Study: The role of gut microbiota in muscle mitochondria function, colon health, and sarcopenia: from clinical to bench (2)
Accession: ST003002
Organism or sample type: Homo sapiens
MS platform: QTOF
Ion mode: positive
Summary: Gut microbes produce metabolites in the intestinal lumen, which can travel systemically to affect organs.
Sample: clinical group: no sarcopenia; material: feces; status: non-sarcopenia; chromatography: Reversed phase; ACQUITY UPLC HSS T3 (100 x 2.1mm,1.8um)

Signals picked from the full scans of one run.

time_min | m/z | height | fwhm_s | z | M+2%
4.16 | 398.149 | 3.6e2 | 2 | - | -
4.16 | 111.044 | 3.4e2 | 7 | - | -
4.17 | 608.847 | 7.4e2 | 4 | 2 | -
4.17 | 505.293 | 4.4e2 | 3 | - | -
4.17 | 130.160 | 3.3e2 | 2 | - | -
4.18 | 197.153 | 4.2e2 | 13 | - | -
4.18 | 338.968 | 3.8e2 | 5 | - | -
4.18 | 239.089 | 3.7e2 | 4 | - | -
4.19 | 365.194 | 4.3e2 | 7 | - | -
4.19 | 165.091 | 2.5e2 | 4 | - | -
4.20 | 445.287 | 6.8e2 | 2 | - | -
4.20 | 872.539 | 3.6e2 | 2 | - | -
4.20 | 267.158 | 3.2e2 | 12 | - | -
4.20 | 214.987 | 3.0e2 | 6 | - | -
4.20 | 447.765 | 5.4e2 | 2 | - | -
4.20 | 395.196 | 5.1e2 | 13 | - | -
4.20 | 102.969 | 4.3e2 | 12 | - | -
4.20 | 301.224 | 4.2e2 | 2 | - | -
4.20 | 79.055 | 4.1e2 | 5 | - | -
4.21 | 628.382 | 8.4e2 | 4 | 2 | -
4.21 | 237.148 | 7.0e2 | 30 | - | -
4.21 | 99.980 | 5.3e2 | 48 | - | -
4.21 | 262.981 | 3.5e2 | 11 | - | -
4.21 | 183.138 | 3.3e2 | 4 | - | -
4.21 | 873.390 | 3.2e2 | 8 | - | -
4.21 | 193.122 | 3.1e2 | 4 | - | -
4.21 | 177.948 | 2.9e2 | 3 | - | -
4.22 | 195.138 | 1.2e3 | 13 | - | -
4.22 | 630.860 | 8.9e2 | 4 | 2 | -
4.22 | 279.158 | 5.8e2 | 33 | - | -
4.22 | 311.146 | 3.2e2 | 10 | - | -
4.23 | 293.136 | 5.4e2 | 33 | - | -
4.24 | 309.167 | 6.7e2 | 4 | - | -
4.24 | 187.065 | 4.6e2 | 51 | - | -
4.24 | 653.297 | 4.3e2 | 2 | - | -
4.24 | 277.141 | 3.9e2 | 13 | - | -
4.24 | 293.185 | 3.8e2 | 2 | - | -
4.25 | 213.149 | 6.4e2 | 15 | - | -
4.25 | 467.302 | 4.9e2 | 2 | - | -
4.25 | 159.992 | 2.6e2 | 5 | - | -
